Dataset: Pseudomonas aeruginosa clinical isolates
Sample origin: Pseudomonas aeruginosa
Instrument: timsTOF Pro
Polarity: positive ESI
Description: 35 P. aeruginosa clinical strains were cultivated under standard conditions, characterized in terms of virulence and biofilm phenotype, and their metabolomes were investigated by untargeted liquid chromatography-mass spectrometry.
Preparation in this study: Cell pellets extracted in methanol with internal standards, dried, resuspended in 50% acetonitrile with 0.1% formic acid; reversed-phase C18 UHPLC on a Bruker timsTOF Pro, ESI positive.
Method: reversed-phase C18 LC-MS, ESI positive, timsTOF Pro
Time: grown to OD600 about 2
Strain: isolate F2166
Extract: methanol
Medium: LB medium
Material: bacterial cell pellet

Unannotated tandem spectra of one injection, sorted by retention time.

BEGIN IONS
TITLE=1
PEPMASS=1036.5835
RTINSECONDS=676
1036.5834 999
344.1819 663
926.4858 320
227.1022 291
583.3213 171
345.1852 147
199.1075 144
927.4871 132
247.1272 124
70.0644 123
211.1427 91
183.1494 83
455.2661 80
229.1179 79
638.3479 78
342.1799 75
472.2915 72
308.1976 66
END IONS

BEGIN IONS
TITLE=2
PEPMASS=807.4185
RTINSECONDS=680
229.1563 999
70.0641 663
136.0737 328
344.1809 305
245.1152 251
367.1580 239
764.3906 220
749.8745 197
583.3197 181
342.1804 177
742.3829 177
807.4102 177
678.8423 170
120.0845 166
230.1164 162
288.1149 162
259.0416 158
559.3077 154
END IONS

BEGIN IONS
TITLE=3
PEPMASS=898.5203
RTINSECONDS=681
898.5193 999
211.1417 516
110.0714 446
70.0648 422
227.1042 356
245.1135 347
199.1063 333
251.1476 305
183.1485 296
433.2993 291
72.0795 267
795.6744 239
308.1940 235
343.1878 220
744.2429 220
181.1006 216
828.3745 211
86.0965 202
END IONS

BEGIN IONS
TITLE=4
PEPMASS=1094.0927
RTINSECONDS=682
344.1807 999
1094.0988 783
227.1023 388
345.1858 329
342.1827 295
926.4897 275
472.2876 229
927.4769 229
472.2418 202
199.1112 195
222.1206 193
229.1187 193
70.0641 186
201.1226 170
72.0804 161
583.3267 161
638.3483 145
226.1191 141
END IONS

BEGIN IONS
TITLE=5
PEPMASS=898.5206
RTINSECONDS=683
898.5217 999
344.1817 404
72.0804 392
245.1115 310
461.2853 286
86.0970 263
520.3503 251
211.1427 247
227.1060 247
889.5020 227
671.4207 223
294.1776 200
841.4842 196
583.3207 184
895.9872 180
179.1388 176
721.8285 176
831.8876 176
END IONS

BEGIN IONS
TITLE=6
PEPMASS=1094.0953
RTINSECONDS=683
344.1802 999
1094.0956 656
583.3181 470
927.4918 470
933.5268 438
227.1046 417
926.4909 386
326.1731 361
199.1083 340
584.3254 291
866.4513 291
455.2677 274
247.1282 249
934.5204 242
1033.5990 235
70.0641 231
229.1187 217
537.3010 214
END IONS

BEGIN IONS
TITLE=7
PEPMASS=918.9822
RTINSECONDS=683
344.1821 999
70.0647 925
199.1072 616
181.0971 472
227.1035 434
917.4558 329
101.0728 302
611.3497 302
910.4703 287
217.1316 240
918.9807 240
246.1174 232
340.1338 228
675.8892 217
747.9092 205
87.0532 201
171.0936 190
345.1847 186
END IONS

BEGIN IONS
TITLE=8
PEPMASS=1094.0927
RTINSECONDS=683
1094.0953 999
344.1833 509
926.4864 361
227.1018 321
583.3226 280
927.4883 212
345.1814 198
70.0641 171
72.0811 161
537.2993 156
199.1108 133
217.1332 129
619.3423 128
247.1283 124
326.1711 123
638.3461 112
933.5223 112
427.2719 109
END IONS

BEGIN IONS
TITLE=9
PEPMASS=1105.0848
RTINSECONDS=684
1105.0857 999
344.1809 292
70.0641 211
805.4541 164
982.5201 154
990.5343 143
1095.1080 138
86.0993 123
754.9216 123
584.3174 116
991.0360 116
1050.0277 116
245.1116 111
455.2598 108
819.4606 106
1029.4143 106
342.1821 103
427.2500 101
END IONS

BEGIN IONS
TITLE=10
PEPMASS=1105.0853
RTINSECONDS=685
1105.0830 999
990.5187 264
1095.0951 190
992.0272 174
804.9585 170
344.1788 167
345.1850 167
948.4656 160
1095.5898 160
227.1072 147
472.2364 147
296.1963 144
991.4078 144
998.7523 144
409.2456 140
685.8698 140
1048.5574 137
231.1064 134
END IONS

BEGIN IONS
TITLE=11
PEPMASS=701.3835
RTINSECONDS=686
70.0643 999
127.0860 353
136.0760 315
229.1538 313
383.2288 246
155.0799 207
183.1507 201
611.3600 158
128.0887 148
184.1524 148
211.1438 146
245.1115 146
116.0692 142
197.1265 138
86.0944 134
344.1824 128
230.1134 126
212.1469 120
END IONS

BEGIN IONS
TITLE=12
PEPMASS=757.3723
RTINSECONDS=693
70.0646 999
344.1822 360
227.1018 324
267.1339 244
199.1091 85
247.1302 73
244.1306 59
345.1846 53
71.0660 47
120.0814 41
86.0966 37
245.1124 34
414.2050 34
651.0922 34
118.0864 33
142.0839 30
END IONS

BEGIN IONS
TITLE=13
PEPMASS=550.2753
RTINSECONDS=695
70.0644 999
230.1125 378
155.0811 126
359.1612 92
390.2082 87
450.7376 87
207.0492 80
155.1169 78
183.1481 78
91.0521 74
71.0674 69
125.0708 67
223.1447 67
198.1272 61
197.1326 60
301.1673 60
128.0900 58
184.1100 56
END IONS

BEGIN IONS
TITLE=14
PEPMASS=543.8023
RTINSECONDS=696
70.0641 999
116.0703 821
120.0565 227
148.0507 207
233.1396 201
89.0588 166
294.1179 141
161.0337 132
71.0613 118
117.0932 115
318.1642 115
141.0001 112
386.1810 112
166.0939 109
177.1135 109
322.1233 106
505.2609 106
86.1017 103
END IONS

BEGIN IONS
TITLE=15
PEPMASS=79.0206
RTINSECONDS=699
63.9972 999
79.0204 685
61.0096 184
62.0179 98
48.9736 62
65.4780 51
60.4803 46
END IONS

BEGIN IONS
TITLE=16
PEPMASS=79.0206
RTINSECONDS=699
63.9971 999
79.0208 449
61.0100 138
62.0181 80
46.9944 48
48.9725 34
72.9906 32
END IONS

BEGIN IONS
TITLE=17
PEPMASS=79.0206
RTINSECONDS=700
63.9970 999
79.0206 565
61.0100 216
62.9888 78
46.9954 53
62.0183 43
60.4804 36
END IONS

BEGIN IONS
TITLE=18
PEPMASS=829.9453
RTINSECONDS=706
829.9482 999
127.0863 833
70.0635 438
86.0950 418
183.1513 287
155.0825 267
245.1137 248
120.0837 236
679.8712 205
484.2874 197
344.1809 190
168.0840 178
763.8187 174
244.1258 170
310.2136 166
607.7050 166
217.1331 163
212.1453 155
END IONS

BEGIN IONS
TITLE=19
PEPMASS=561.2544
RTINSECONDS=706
561.2535 999
72.0791 203
70.0649 187
547.2541 152
314.1651 114
202.0709 106
84.0781 104
259.1147 104
229.1553 102
76.0210 97
201.1270 97
292.0575 97
525.2649 97
394.6933 93
71.0679 91
136.0756 91
264.1157 85
86.0952 83
END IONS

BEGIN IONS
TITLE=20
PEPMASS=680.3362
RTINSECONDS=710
214.0618 999
327.1437 691
232.0721 475
70.0660 456
355.1381 391
183.1487 285
229.1552 270
450.2076 247
116.0707 235
158.0684 205
328.1495 194
630.3187 186
82.0512 175
174.0587 175
211.1427 175
326.2055 175
86.0951 171
114.0909 163
END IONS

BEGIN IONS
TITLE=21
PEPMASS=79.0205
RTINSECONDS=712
63.9971 999
79.0205 493
61.0101 128
48.9731 63
62.9895 48
62.0170 43
END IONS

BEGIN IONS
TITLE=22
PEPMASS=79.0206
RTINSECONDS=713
63.9969 999
79.0203 448
61.0097 150
46.9938 85
62.0175 58
48.9721 41
END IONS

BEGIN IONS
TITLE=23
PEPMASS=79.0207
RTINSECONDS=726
63.9969 999
79.0208 286
61.0097 165
46.9940 114
62.9891 89
62.0181 73
47.9646 49
64.9986 33
END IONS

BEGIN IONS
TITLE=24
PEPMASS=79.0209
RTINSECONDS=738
63.9969 999
79.0207 590
61.0103 100
62.0174 56
46.9942 36
END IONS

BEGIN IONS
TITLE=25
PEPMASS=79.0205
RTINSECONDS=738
63.9973 999
79.0209 541
46.9944 164
61.0097 117
62.0184 91
62.9901 77
END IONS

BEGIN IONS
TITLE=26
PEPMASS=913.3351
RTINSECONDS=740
468.1665 999
369.0628 491
469.1690 234
343.0838 87
370.0657 60
470.1650 31
END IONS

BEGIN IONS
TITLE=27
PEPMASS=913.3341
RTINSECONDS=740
468.1671 999
369.0628 478
469.1701 228
343.0822 128
370.0659 77
344.0858 45
470.1716 39
END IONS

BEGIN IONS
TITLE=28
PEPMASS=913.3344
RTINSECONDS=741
468.1673 999
369.0629 500
469.1706 216
343.0834 151
370.0669 65
470.1674 52
END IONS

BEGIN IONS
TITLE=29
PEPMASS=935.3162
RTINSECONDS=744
490.1486 999
491.1563 304
492.1378 131
365.0698 90
390.0590 88
595.8479 82
196.0760 80
131.0651 78
86.0976 76
343.0865 76
468.1677 74
667.5025 71
62.9802 69
469.1628 69
495.1697 69
169.0790 67
183.0887 67
369.0617 67
END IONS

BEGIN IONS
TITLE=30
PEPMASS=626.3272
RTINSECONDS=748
188.0443 999
70.0648 691
301.1296 614
273.1346 582
183.1484 284
398.1884 280
211.1441 252
229.1544 193
326.2099 189
143.0826 154
613.5134 144
383.2329 133
328.2190 126
334.8163 126
213.0906 123
556.2369 123
86.0947 112
116.0758 112
END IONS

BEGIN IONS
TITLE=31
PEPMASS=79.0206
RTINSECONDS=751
63.9968 999
79.0206 582
61.0095 189
62.0173 83
46.9949 46
62.9932 33
END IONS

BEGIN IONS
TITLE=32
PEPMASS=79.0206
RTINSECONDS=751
63.9971 999
79.0209 479
61.0099 183
62.0178 76
62.9897 46
48.9727 39
60.4792 38
END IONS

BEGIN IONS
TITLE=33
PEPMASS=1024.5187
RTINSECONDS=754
70.0644 999
652.3715 176
539.2855 163
295.1638 158
170.1179 154
245.1312 154
126.0545 152
583.3258 141
120.0796 114
217.1326 114
355.1598 105
780.4326 97
624.3677 94
392.2172 90
540.2935 86
539.3134 83
653.3657 79
180.1146 77
END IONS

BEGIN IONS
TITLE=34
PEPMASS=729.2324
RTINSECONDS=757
499.1418 999
517.1550 452
500.1454 360
223.0411 236
225.0579 208
241.0546 184
70.9796 180
193.0327 176
269.0483 168
275.0666 150
518.1540 146
221.0275 141
156.9545 95
56.9638 79
519.1678 79
224.0116 68
712.4014 57
270.0568 56
END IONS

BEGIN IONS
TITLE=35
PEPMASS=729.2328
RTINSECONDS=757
499.1433 999
223.0425 454
70.9794 423
275.0639 277
517.1521 253
221.0280 228
500.1447 215
197.0285 211
225.0575 160
269.0476 143
518.1594 134
193.0319 116
224.0488 81
70.0648 79
185.0967 77
501.1433 75
212.1038 73
227.0383 70
END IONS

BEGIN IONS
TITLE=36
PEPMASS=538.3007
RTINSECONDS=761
169.0756 999
395.2290 400
70.0643 294
181.0970 187
170.0786 175
183.0925 143
250.1804 130
154.0653 126
144.0800 116
239.1529 111
538.2984 101
132.0685 99
392.1352 88
184.1711 86
396.2272 82
245.0960 80
269.0467 80
499.1464 80
END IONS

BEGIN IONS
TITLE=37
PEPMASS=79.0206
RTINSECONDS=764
63.9970 999
46.9936 386
48.9727 378
62.9892 226
54.4963 88
45.9720 83
61.0157 83
79.0195 64
END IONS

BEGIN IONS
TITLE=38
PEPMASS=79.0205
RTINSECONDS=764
63.9971 999
79.0208 461
62.9892 105
62.0181 44
46.9943 43
48.9729 36
61.0104 34
END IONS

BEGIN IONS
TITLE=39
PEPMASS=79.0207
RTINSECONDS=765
63.9969 999
79.0207 505
62.9888 129
46.9936 69
61.0097 63
64.9990 40
71.4841 36
62.0163 34
END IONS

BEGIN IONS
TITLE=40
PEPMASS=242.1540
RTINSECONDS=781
242.1544 999
184.0758 326
185.0825 129
168.0800 97
159.0680 52
167.0734 50
186.0905 49
183.0683 42
156.0797 32
130.0636 23
105.0339 21
129.0709 18
166.0641 18
172.0763 16
199.0952 16
144.0447 15
145.0520 14
115.0554 13
END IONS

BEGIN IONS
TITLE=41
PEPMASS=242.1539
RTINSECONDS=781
242.1540 999
184.0756 404
185.0826 153
168.0808 64
159.0674 55
156.0805 50
183.0689 47
172.0766 38
167.0719 31
198.0912 28
186.0890 26
166.0636 19
129.0696 18
145.0522 17
154.0652 17
170.0616 17
END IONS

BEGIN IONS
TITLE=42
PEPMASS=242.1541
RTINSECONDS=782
242.1539 999
184.0756 292
185.0823 103
159.0676 51
168.0806 50
183.0675 47
167.0733 39
172.0758 24
186.0899 22
156.0813 20
166.0653 13
198.0918 13
145.0528 13
130.0649 13
END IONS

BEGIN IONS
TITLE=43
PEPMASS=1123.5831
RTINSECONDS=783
70.0643 999
652.3735 420
539.2880 373
295.1670 340
344.1795 295
669.3970 210
167.1165 185
583.3245 185
217.1317 182
208.1098 179
126.0560 149
71.0730 146
71.0625 144
540.2895 144
473.2448 132
1006.0556 132
541.2759 127
270.1432 116
END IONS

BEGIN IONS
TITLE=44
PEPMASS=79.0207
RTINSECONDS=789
63.9971 999
79.0208 670
61.0095 103
46.9925 63
62.0183 53
48.9735 47
74.4833 35
69.4861 31
END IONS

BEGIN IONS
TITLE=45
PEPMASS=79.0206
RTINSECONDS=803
63.9971 999
48.9731 203
46.9941 165
62.9892 151
62.0178 101
79.0202 85
54.4955 57
60.4792 50
49.5004 40
65.9934 34
61.0093 33
END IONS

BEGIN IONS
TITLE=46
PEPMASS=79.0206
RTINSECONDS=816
63.9971 999
79.0205 478
61.0099 208
46.9933 75
62.0177 60
65.4784 44
62.9888 39
END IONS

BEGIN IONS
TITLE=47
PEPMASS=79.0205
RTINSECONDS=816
63.9970 999
79.0204 585
61.0101 122
62.9883 41
62.0186 40
48.9746 37
END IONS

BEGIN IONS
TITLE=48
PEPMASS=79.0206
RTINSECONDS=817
63.9969 999
79.0205 490
61.0100 118
62.0180 62
60.9738 50
46.9938 47
END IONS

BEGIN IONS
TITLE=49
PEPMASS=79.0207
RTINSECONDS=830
63.9969 999
79.0205 646
61.0105 125
60.4811 82
48.9732 81
46.9951 47
58.9862 40
74.4835 40
59.9752 38
77.0398 34
69.4846 30
END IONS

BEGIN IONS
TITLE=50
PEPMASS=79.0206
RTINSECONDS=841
63.9971 999
79.0212 305
46.9942 196
61.0099 192
47.9654 133
48.9725 115
64.9695 56
62.0165 53
60.4809 49
65.4786 47
END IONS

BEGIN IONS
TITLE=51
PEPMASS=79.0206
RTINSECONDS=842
63.9973 999
79.0205 809
61.0105 205
46.9942 110
62.9887 98
62.0180 90
65.4786 31
END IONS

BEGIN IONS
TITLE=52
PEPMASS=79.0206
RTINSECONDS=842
63.9968 999
79.0208 431
61.0101 118
46.9934 62
67.9928 37
62.9890 33
END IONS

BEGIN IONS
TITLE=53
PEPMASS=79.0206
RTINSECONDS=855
63.9970 999
46.9938 182
79.0204 108
65.9929 92
54.4972 84
62.9888 65
61.0103 63
66.0001 57
76.4837 50
48.9736 38
64.9698 34
END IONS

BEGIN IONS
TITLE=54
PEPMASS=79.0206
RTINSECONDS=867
63.9971 999
79.0201 346
61.0098 115
62.9898 105
62.0186 93
46.9940 89
65.4785 56
48.9757 35
58.9865 34
45.9858 31
END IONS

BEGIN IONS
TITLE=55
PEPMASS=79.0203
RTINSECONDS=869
63.9970 999
79.0209 403
62.9887 153
46.9938 110
62.0170 82
61.0090 59
60.4809 32
END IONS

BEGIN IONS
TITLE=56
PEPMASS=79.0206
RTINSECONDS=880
63.9971 999
46.9935 374
48.9744 175
62.9892 138
50.9702 98
65.9929 78
45.9850 70
54.4965 57
47.9643 50
60.9742 49
61.0082 46
53.0383 42
68.4991 42
79.0205 39
END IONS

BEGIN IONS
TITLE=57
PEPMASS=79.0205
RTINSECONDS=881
63.9968 999
79.0205 431
46.9939 128
61.0102 104
67.9931 44
62.0172 41
62.9901 33
END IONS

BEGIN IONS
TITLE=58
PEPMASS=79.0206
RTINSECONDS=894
63.9971 999
79.0205 475
62.9892 104
61.0091 76
46.9942 54
62.0175 52
60.9732 42
72.9893 37
END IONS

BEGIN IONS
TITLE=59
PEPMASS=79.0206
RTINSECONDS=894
63.9971 999
79.0204 491
46.9928 151
48.9728 119
49.9889 114
61.0109 109
62.0237 102
45.9852 79
46.9476 37
END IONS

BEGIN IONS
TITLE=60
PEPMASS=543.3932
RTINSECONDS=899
272.2006 999
273.2031 261
159.0691 218
270.1850 209
172.0773 98
184.0747 82
185.0833 52
173.0848 40
271.1834 39
177.0490 33
169.0843 31
END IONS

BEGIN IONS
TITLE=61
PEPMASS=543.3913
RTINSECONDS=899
272.2009 999
159.0670 288
273.2042 207
172.0757 104
184.0757 84
270.1838 76
173.0828 57
END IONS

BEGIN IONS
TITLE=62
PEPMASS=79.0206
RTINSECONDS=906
63.9970 999
79.0208 439
61.0102 116
62.9892 56
60.4810 46
62.0189 41
64.9745 36
65.4782 33
END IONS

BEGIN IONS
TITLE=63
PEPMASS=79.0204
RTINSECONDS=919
63.9971 999
79.0210 655
61.0103 139
62.0176 86
62.9885 60
65.4787 37
65.9807 37
69.4849 37
60.4810 34
48.9728 33
67.9918 31
END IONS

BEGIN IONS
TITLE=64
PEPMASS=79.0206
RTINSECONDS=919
63.9972 999
79.0207 559
61.0095 159
62.0178 112
46.9942 83
58.5048 47
62.9898 39
67.9917 37
72.9898 37
77.0379 36
END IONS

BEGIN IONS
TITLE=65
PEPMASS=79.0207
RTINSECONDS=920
63.9974 999
79.0202 806
61.0097 344
46.9942 73
62.0178 67
47.9643 57
62.9890 54
48.9735 38
63.0205 35
60.9719 32
END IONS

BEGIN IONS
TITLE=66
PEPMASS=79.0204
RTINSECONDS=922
63.9972 999
46.9939 390
62.9891 227
49.4983 123
62.0176 88
61.0103 82
79.0191 66
48.9728 52
65.4774 52
76.9284 43
48.9893 37
61.9823 37
END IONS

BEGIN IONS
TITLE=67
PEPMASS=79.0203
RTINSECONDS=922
63.9972 999
48.9733 223
46.9939 171
65.9923 115
62.9898 111
79.0204 92
54.4976 43
61.0113 42
49.9704 31
60.9722 31
END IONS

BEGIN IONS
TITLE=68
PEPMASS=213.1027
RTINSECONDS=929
213.1002 999
198.0789 339
170.0865 321
169.0751 221
74.9277 140
190.9361 75
93.0583 73
180.0702 73
140.8979 63
142.0678 53
171.0862 49
199.0816 49
144.0674 39
END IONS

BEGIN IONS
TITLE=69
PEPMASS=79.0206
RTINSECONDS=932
63.9973 999
61.0104 181
79.0218 176
62.0179 72
46.9929 50
62.9892 50
END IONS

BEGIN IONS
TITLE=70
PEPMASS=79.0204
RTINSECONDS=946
63.9968 999
46.9934 201
48.9736 198
62.9890 165
79.0210 93
68.9809 79
58.9935 75
74.9425 73
77.0370 73
62.9641 66
64.9966 49
45.9850 47
62.0144 47
65.9946 36
END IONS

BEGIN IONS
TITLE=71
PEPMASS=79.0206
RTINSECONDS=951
63.9970 999
79.0210 658
61.0102 315
48.9725 140
62.9898 126
51.4757 108
62.0178 98
64.9684 46
END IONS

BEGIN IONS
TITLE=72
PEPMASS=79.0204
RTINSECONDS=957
63.9972 999
79.0207 644
61.0105 155
48.9725 113
46.9941 53
65.4785 49
47.9925 44
59.9785 43
72.9898 38
62.9891 35
END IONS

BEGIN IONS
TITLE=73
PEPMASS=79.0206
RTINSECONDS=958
63.9969 999
79.0206 493
61.0096 127
62.0180 96
50.9712 77
46.9940 71
65.4788 61
64.9695 58
62.9902 44
END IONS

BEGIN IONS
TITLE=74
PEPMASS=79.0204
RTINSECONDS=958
63.9968 999
79.0209 364
62.0183 144
61.0107 60
60.9732 50
46.9940 39
END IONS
